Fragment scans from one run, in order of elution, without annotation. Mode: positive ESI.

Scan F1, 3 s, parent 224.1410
m/z: 165.056 121.065 93.070 97.969 166.060 79.053 101.950 141.960 167.910 122.069 119.047 138.971 165.911 60.081 185.905 190.937 137.968 58.064 91.055 94.072 168.951 182.961 144.923 100.114 167.924 149.906 141.937 101.941
Relative intensity: 100 39 32 15 14 10 8 8 7 6 6 5 4 3 3 3 3 3 3 2 2 2 2 2 2 2 2 2

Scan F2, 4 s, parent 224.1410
m/z: 165.055 121.066 93.070 97.968 166.059 141.960 79.055 167.914 101.951 94.073 165.913 58.065 168.953 182.962 149.907 119.051 98.970 91.056 137.962 100.931 183.967 60.081 141.934 122.072 190.934 142.946 136.935 101.965
Relative intensity: 100 30 23 10 9 7 6 6 6 4 4 4 3 3 3 3 2 2 2 2 2 2 2 2 2 2 2 2

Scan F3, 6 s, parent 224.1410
m/z: 165.055 121.065 93.069 97.970 79.054 166.057 101.953 165.914 119.050 141.960 60.081 113.963 141.936 58.066 122.065 100.931 167.908 97.945 137.962 190.938 138.980 140.951 100.992 168.954 208.945 142.978 182.960 165.086
Relative intensity: 100 27 22 15 10 8 8 5 4 4 4 3 3 3 3 2 2 2 2 2 2 2 2 2 2 1 1 1

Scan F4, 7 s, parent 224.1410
m/z: 165.055 93.070 121.065 97.969 166.059 101.950 141.959 167.913 165.913 79.053 137.963 119.050 60.080 122.068 94.072 58.065 138.973 153.917 190.934 133.951 168.946 113.965 141.934 142.958 144.915 145.931 149.907 165.033
Relative intensity: 100 42 40 11 11 9 9 7 7 7 6 5 5 4 4 4 4 3 3 3 2 2 2 2 2 2 2 2

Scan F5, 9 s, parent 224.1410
m/z: 165.055 121.065 93.071 97.970 79.054 166.061 101.948 141.958 165.913 167.918 119.048 182.962 137.965 167.908 58.065 122.069 139.969 133.949 113.966 99.968 140.952 193.935 117.953 147.045 149.022 94.072 141.940 91.053
Relative intensity: 100 28 27 12 9 9 6 5 4 4 4 3 3 3 3 2 2 2 2 2 2 2 2 2 2 2 2 2

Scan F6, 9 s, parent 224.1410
m/z: 165.055 93.070 121.065 97.969 166.057 101.951 79.054 141.959 119.049 167.912 141.938 182.961 153.908 137.966 142.975 190.926 60.082 184.961 58.068 165.912 122.069 100.111 120.054 169.908 99.972 62.016 138.973 140.970
Relative intensity: 100 29 26 11 11 7 7 6 6 5 4 3 3 3 3 3 3 2 2 2 2 2 2 2 2 2 2 2

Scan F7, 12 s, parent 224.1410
m/z: 165.055 93.070 121.065 97.969 119.049 167.913 166.057 79.055 141.959 137.962 190.929 101.951 113.962 149.907 77.037 138.969 182.960 122.070 165.916 91.053 58.066 145.931 136.933 60.080 164.045 149.026 178.942 141.934
Relative intensity: 100 31 28 12 7 6 6 6 5 5 4 4 3 3 3 2 2 2 2 2 2 2 2 2 1 1 1 1

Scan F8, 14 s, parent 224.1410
m/z: 165.055 93.070 121.066 101.950 79.055 166.058 97.968 141.958 167.914 94.073 165.912 119.054 58.064 138.969 182.964 151.919 60.081 190.933 136.936 168.944 122.069 153.913 141.966 186.950 91.054 120.053 115.942 141.934
Relative intensity: 100 28 26 13 11 11 10 7 7 6 5 5 4 3 3 2 2 2 2 2 2 2 2 2 2 2 2 2

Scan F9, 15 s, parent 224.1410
m/z: 165.055 93.071 121.066 97.969 166.059 101.950 167.914 79.055 165.909 77.033 119.050 94.071 141.933 138.969 182.965 99.970 142.950 60.081 141.955 113.969 137.964 95.084 122.071 141.965 153.910 153.922 150.913 80.059
Relative intensity: 100 45 36 14 13 8 7 6 5 5 5 4 4 3 3 3 3 3 3 2 2 2 2 2 2 2 2 2

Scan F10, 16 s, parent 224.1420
m/z: 165.055 93.070 121.064 97.969 101.950 79.055 141.958 166.059 119.051 94.072 167.913 165.916 58.065 138.970 120.053 190.936 182.961 137.963 139.977 167.057 207.035 166.904 133.948 136.937 153.910 145.927 145.936 122.072
Relative intensity: 100 32 31 11 10 9 8 7 7 6 5 5 4 4 4 4 4 3 2 2 2 2 2 2 2 2 2 2

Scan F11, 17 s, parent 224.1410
m/z: 165.056 121.065 93.070 79.054 97.969 166.061 101.949 119.049 141.960 167.909 165.915 113.964 137.965 182.966 185.903 91.055 190.932 141.937 149.020 138.972 167.085 168.946 150.951 169.906 60.081 145.933 166.909 94.075
Relative intensity: 100 40 33 12 10 8 8 8 7 6 6 5 4 4 3 3 3 3 3 2 2 2 2 2 2 2 2 2

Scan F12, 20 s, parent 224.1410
m/z: 165.055 121.065 93.070 97.969 79.056 166.058 141.960 101.951 137.964 60.081 122.069 167.908 113.964 153.912 149.911 58.064 141.936 178.950 114.947 99.970 91.057 165.914 186.954 182.962 145.924 98.964 190.930 119.047
Relative intensity: 100 31 31 13 8 8 7 7 5 5 5 4 4 4 3 3 2 2 2 2 2 2 2 2 2 2 2 1

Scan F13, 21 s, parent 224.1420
m/z: 165.055 93.070 121.066 97.968 101.951 166.058 141.956 167.916 119.048 79.054 60.081 146.996 182.962 149.907 58.065 94.073 138.971 98.968 99.969 165.915 133.943 167.908 153.911 167.058 91.056 145.930 122.072 137.964
Relative intensity: 100 28 27 14 10 9 9 6 5 5 4 4 3 3 3 3 3 2 2 2 2 2 2 2 2 2 2 2

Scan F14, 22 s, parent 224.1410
m/z: 146.996 165.055 101.950 93.070 121.065 182.903 147.997 148.993 166.057 84.961 79.054 97.970 142.977 166.961 142.949 141.960 103.006 94.072 119.002 148.943 220.882 165.008 140.927 138.913 120.052 182.962 164.970 119.048
Relative intensity: 100 80 44 35 25 17 17 16 10 8 7 7 6 5 5 5 4 4 4 4 4 4 4 4 3 3 3 3

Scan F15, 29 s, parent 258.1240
m/z: 104.108 98.985 136.932 125.001 184.074 105.111 85.028 147.035 145.049 166.064 86.097 97.030 127.039 216.980 154.942 157.966 151.007 163.060 182.974
Relative intensity: 100 21 15 13 12 6 5 4 4 4 3 3 3 2 1 1 1 1 1

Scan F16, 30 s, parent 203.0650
m/z: 144.067 84.959 96.045 187.073 126.053 143.952 162.949 127.042 161.981 164.905 140.067 131.010 147.026 139.047 146.977 156.007 182.917 138.060 161.942 97.027 117.017 114.946 157.967 162.982 124.954 158.080 62.019 128.030
Relative intensity: 100 73 60 58 46 45 35 33 31 30 30 30 28 26 26 25 25 24 24 24 23 23 23 23 22 22 22 22

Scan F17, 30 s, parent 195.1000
m/z: 138.066 135.044 134.957 133.949 118.925 136.049 136.931 113.963 107.000 139.070 136.957 72.937 116.006 107.051 79.021 98.974 114.948 137.002 115.938 135.946 135.961 58.065 138.997 61.011 97.966 152.947 110.074 116.969
Relative intensity: 100 90 34 34 32 25 22 16 14 10 6 6 6 5 5 5 5 5 4 4 4 4 3 3 3 3 3 3

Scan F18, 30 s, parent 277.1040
m/z: 198.966 175.947 200.964 197.948 133.950 202.962 218.951 177.946 195.944 199.962 244.116 199.939 262.129 136.932 158.971 216.978 220.923 213.915 201.955 201.047 177.002 150.952 153.939 218.976 175.072 216.947 216.121 178.948
Relative intensity: 100 48 32 30 27 23 22 22 21 20 18 18 17 16 16 16 15 15 13 13 12 12 12 12 10 10 10 9

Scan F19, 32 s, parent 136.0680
m/z: 107.001 116.006 86.004 97.995 76.998 98.961 117.006 108.000 119.037 79.021 99.012 67.992 118.000 108.040 98.995 98.987 58.987 91.055 99.989 108.994 63.997 110.071 96.961 101.986 99.996 107.053 107.045 90.989
Relative intensity: 100 75 46 40 29 27 15 8 8 7 7 6 5 5 5 5 4 3 3 3 3 3 3 2 2 2 2 2

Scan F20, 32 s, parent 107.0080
m/z: 76.995 95.038 86.001 68.054 88.077 83.060
Relative intensity: 100 78 55 30 23 22

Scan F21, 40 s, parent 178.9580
m/z: 139.001 97.969 134.957 107.000 116.007 141.959 120.990 97.994 84.959 117.008 141.000 79.020 86.004 118.004 113.964 99.991 98.963 108.997 108.001 90.979 140.003 98.002 61.011 140.946 136.930 101.921 67.995 76.999
Relative intensity: 100 75 61 56 38 37 29 27 17 17 16 10 9 9 8 8 8 7 7 7 6 6 6 6 6 5 5 5

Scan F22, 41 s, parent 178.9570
m/z: 139.001 116.007 107.001 97.969 134.956 97.995 120.989 141.959 84.960 98.959 140.999 95.972 86.004 79.020 76.998 108.998 137.004 90.979 100.935 107.999 67.991 117.005 56.941 133.948 140.977 123.980 160.956 132.937
Relative intensity: 100 82 70 68 59 41 34 32 16 14 14 11 10 9 9 8 7 7 7 6 6 5 5 5 5 5 5 4

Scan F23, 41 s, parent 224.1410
m/z: 165.056 121.065 93.070 166.059 79.054 148.957 150.951 133.948 122.069 94.074 153.912 60.080 146.993 178.949 101.951 91.056 58.065 119.054 179.936 134.958 101.919 62.019 77.039 183.924 118.926 163.959
Relative intensity: 100 41 34 11 9 7 7 5 4 4 3 3 3 3 3 3 2 2 2 2 2 2 1 1 1 1

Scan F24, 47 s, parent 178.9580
m/z: 97.969 139.000 107.000 134.956 116.005 97.994 141.960 120.990 84.963 76.998 140.998 100.932 140.004 108.995 98.960 95.974 108.000 109.045 113.965 67.992 86.005 118.084 139.964 118.002 90.979 162.976 141.015 146.015
Relative intensity: 100 89 42 41 39 29 26 22 13 12 11 11 10 9 9 8 7 6 6 5 5 5 5 4 4 4 4 4

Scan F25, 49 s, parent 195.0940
m/z: 138.067 133.948 118.925 134.956 113.965 135.045 115.938 110.071 139.067 136.933 114.950 100.914 119.927 72.935 178.951 135.955 156.981 101.952 116.005 105.920 111.980 79.033 154.962 87.907 97.042 130.942 147.926
Relative intensity: 100 48 34 22 11 10 8 8 7 7 4 3 3 3 2 2 2 2 2 2 2 2 2 2 2 2 2

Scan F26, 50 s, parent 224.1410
m/z: 165.054 93.070 121.066 153.912 133.948 166.059 79.054 101.949 183.921 146.999 167.912 134.954 58.066 150.953 148.952 97.969 141.958 142.951 101.923 138.969 167.058 60.081 119.049 146.968 178.943 94.075 148.964 182.966
Relative intensity: 100 32 21 17 8 7 6 5 5 5 5 4 4 4 3 3 3 3 3 3 2 2 2 2 2 2 2 2

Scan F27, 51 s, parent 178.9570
m/z: 97.970 139.002 107.000 116.005 134.957 141.960 97.994 84.960 120.991 95.974 100.932 86.004 98.962 108.997 61.012 157.008 140.995 140.004 137.005 119.052 90.981 107.995 100.959 123.046 162.977 67.994 74.953 117.005
Relative intensity: 100 92 55 44 44 38 24 20 19 15 15 12 11 7 7 7 7 6 5 5 5 5 5 5 5 5 5 5

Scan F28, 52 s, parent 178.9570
m/z: 97.970 139.001 134.958 141.961 116.006 107.000 97.994 120.989 100.932 84.960 95.973 113.964 67.993 140.997 86.007 139.997 60.982 98.965 96.938 157.011 99.989 135.958 61.005 117.008 76.999 108.996 123.983 98.989
Relative intensity: 100 73 57 33 32 30 28 24 17 16 13 12 10 9 7 6 6 6 5 5 5 5 4 4 4 4 4 4

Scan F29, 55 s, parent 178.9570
m/z: 97.969 139.001 141.959 116.007 120.988 107.000 134.955 97.994 95.974 140.996 100.934 113.965 84.961 86.004 157.013 99.989 76.998 98.966 107.998 137.964 137.000 160.947 108.998 139.964 140.964 56.942 98.994 123.974
Relative intensity: 100 79 37 28 22 22 19 16 12 11 11 10 7 7 6 5 5 4 4 4 4 4 4 4 4 4 4 3

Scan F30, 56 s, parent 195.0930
m/z: 138.067 133.949 118.926 134.956 113.964 139.070 135.044 136.931 115.938 110.070 72.937 135.943 100.915 178.946 61.009 118.948 132.966 79.022 151.000 105.918
Relative intensity: 100 51 39 23 18 8 8 8 7 6 4 4 3 3 2 2 2 2 2 2

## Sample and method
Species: Camellia sinensis
Material: green tea
Dataset: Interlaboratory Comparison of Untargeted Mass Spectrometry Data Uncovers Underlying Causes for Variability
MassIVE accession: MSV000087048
